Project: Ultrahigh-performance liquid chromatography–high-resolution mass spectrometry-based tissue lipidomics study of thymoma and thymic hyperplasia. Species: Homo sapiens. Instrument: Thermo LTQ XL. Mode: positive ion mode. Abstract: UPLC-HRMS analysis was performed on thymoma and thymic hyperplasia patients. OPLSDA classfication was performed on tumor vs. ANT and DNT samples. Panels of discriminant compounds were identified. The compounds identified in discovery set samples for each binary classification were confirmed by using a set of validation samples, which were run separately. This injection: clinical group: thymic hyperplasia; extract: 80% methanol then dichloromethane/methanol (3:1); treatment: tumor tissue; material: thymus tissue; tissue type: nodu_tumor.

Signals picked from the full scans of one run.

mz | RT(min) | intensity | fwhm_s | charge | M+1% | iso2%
436.341 | 1.17 | 4.7e4 | 11 | 1 | 18 | -
880.609 | 1.17 | 2.6e4 | 6 | 1 | 40 | 12
116.143 | 1.17 | 2.2e4 | 13 | - | - | -
511.374 | 1.17 | 1.8e4 | 6 | 1 | 22 | -
645.463 | 1.17 | 1.8e4 | 4 | 2 | 67 | -
270.315 | 1.17 | 1.7e4 | 6 | - | - | -
806.550 | 1.17 | 1.5e4 | 7 | 1 | 39 | -
125.107 | 1.17 | 1.5e4 | 11 | - | - | -
834.581 | 1.17 | 1.2e4 | 6 | 1 | 52 | -
584.470 | 1.17 | 1.0e4 | 7 | - | - | -
638.399 | 1.17 | 9.8e3 | 6 | 1 | 30 | -
324.216 | 1.17 | 9.7e3 | 8 | - | - | -
688.509 | 1.17 | 9.4e3 | 16 | 1 | 38 | -
556.431 | 1.17 | 8.9e3 | 7 | 1 | 31 | -
354.310 | 1.17 | 5.6e3 | 8 | - | - | -
846.545 | 1.17 | 5.5e3 | 12 | - | - | -
182.165 | 1.17 | 3.8e3 | 19 | - | - | -
146.173 | 1.17 | 3.7e3 | 9 | - | - | -
564.348 | 1.17 | 3.7e3 | 11 | - | - | -
319.303 | 1.17 | 3.3e3 | 12 | - | - | -
364.341 | 1.18 | 4.1e4 | 5 | 1 | 11 | -
558.353 | 1.18 | 1.8e4 | 8 | 1 | 26 | -
623.451 | 1.18 | 1.5e4 | 6 | 2 | 71 | -
139.122 | 1.18 | 1.4e4 | 13 | - | - | -
540.445 | 1.18 | 1.1e4 | 8 | - | - | -
184.180 | 1.18 | 8.1e3 | 14 | - | - | -
608.374 | 1.18 | 4.5e3 | 18 | - | - | -
822.549 | 1.18 | 4.3e3 | 11 | - | - | -
347.199 | 1.18 | 3.5e3 | 4 | - | - | -
273.242 | 1.18 | 3.5e3 | 5 | - | - | -
276.280 | 1.18 | 3.4e3 | 19 | - | - | -
362.325 | 1.18 | 3.3e3 | 9 | - | - | -
836.583 | 1.20 | 4.1e4 | 7 | 1 | 36 | 10
601.437 | 1.20 | 1.7e4 | 6 | 2 | 53 | -
412.283 | 1.20 | 1.5e4 | 5 | - | - | -
422.346 | 1.20 | 1.4e4 | 5 | - | - | -
450.377 | 1.20 | 8.7e3 | 4 | - | - | -
304.205 | 1.20 | 6.8e3 | 4 | - | - | -
143.154 | 1.20 | 6.2e3 | 10 | - | - | -
734.494 | 1.20 | 6.1e3 | 6 | 1 | 55 | -
820.587 | 1.20 | 4.4e3 | 9 | 1 | 69 | -
372.346 | 1.20 | 4.1e3 | 6 | - | - | -
608.387 | 1.20 | 3.4e3 | 8 | - | - | -
274.267 | 1.20 | 3.2e3 | 23 | - | - | -
792.557 | 1.22 | 4.6e4 | 7 | 1 | 35 | 10
393.205 | 1.22 | 3.0e4 | 5 | - | - | -
622.405 | 1.22 | 2.7e4 | 8 | 1 | 27 | -
511.517 | 1.22 | 1.3e4 | 4 | 1 | 35 | -
467.348 | 1.22 | 1.3e4 | 10 | 1 | 14 | -
579.424 | 1.22 | 1.3e4 | 6 | 2 | 97 | -
804.535 | 1.22 | 8.2e3 | 13 | - | - | -
384.251 | 1.22 | 7.7e3 | 4 | - | - | -
367.225 | 1.22 | 6.3e3 | 5 | - | - | -
776.560 | 1.22 | 6.1e3 | 10 | - | - | -
432.288 | 1.22 | 5.5e3 | 4 | - | - | -
830.551 | 1.22 | 5.3e3 | 23 | - | - | -
423.429 | 1.22 | 5.2e3 | 10 | - | - | -
1140.814 | 1.22 | 4.0e3 | 5 | - | - | -
748.531 | 1.23 | 5.4e4 | 8 | 1 | 36 | 8
488.335 | 1.23 | 4.6e4 | 4 | 1 | 19 | -
397.236 | 1.23 | 1.5e4 | 6 | - | - | -
550.384 | 1.23 | 1.3e4 | 10 | 1 | 28 | -
557.411 | 1.23 | 1.2e4 | 5 | - | - | -
439.319 | 1.23 | 1.0e4 | 5 | - | - | -
457.329 | 1.23 | 8.7e3 | 5 | - | - | -
561.533 | 1.23 | 6.4e3 | 7 | - | - | -
648.420 | 1.23 | 5.4e3 | 8 | - | - | -
546.376 | 1.23 | 4.1e3 | 12 | - | - | -
568.475 | 1.23 | 3.6e3 | 5 | - | - | -
680.445 | 1.23 | 3.4e3 | 9 | - | - | -
596.354 | 1.23 | 3.2e3 | 5 | - | - | -
371.100 | 1.25 | 1.6e4 | 7 | - | - | -
535.398 | 1.25 | 7.0e3 | 8 | - | - | -
273.290 | 1.25 | 5.2e3 | 6 | - | - | -
493.290 | 1.25 | 4.0e3 | 8 | - | - | -
557.914 | 1.25 | 3.7e3 | 4 | - | - | -
444.289 | 1.25 | 3.6e3 | 4 | - | - | -
797.511 | 1.25 | 3.6e3 | 5 | - | - | -
1096.790 | 1.25 | 3.4e3 | 5 | - | - | -
448.184 | 1.27 | 3.1e4 | 5 | 1 | 15 | -
458.304 | 1.27 | 2.9e4 | 8 | 1 | 18 | -
366.230 | 1.27 | 1.4e4 | 7 | - | - | -
532.225 | 1.27 | 1.2e4 | 5 | - | - | -
732.477 | 1.27 | 8.6e3 | 10 | - | - | -
444.361 | 1.27 | 8.3e3 | 7 | - | - | -
425.303 | 1.27 | 8.0e3 | 6 | - | - | -
398.246 | 1.27 | 4.8e3 | 8 | - | - | -
423.321 | 1.27 | 4.5e3 | 7 | - | - | -
651.521 | 1.27 | 3.9e3 | 6 | - | - | -
794.694 | 1.27 | 3.7e3 | 8 | - | - | -
428.408 | 1.27 | 3.7e3 | 7 | - | - | -
704.505 | 1.28 | 5.7e4 | 9 | - | - | -
694.463 | 1.28 | 1.7e4 | 6 | 1 | 38 | -
623.527 | 1.28 | 1.5e4 | 6 | 1 | 41 | -
665.574 | 1.28 | 1.3e4 | 5 | 1 | 47 | -
530.382 | 1.28 | 9.7e3 | 6 | - | - | -
196.781 | 1.28 | 8.8e3 | 8 | - | - | -
732.534 | 1.28 | 8.8e3 | 11 | 1 | 51 | -
472.356 | 1.28 | 8.6e3 | 6 | - | - | -
753.485 | 1.28 | 7.5e3 | 6 | 1 | 31 | -
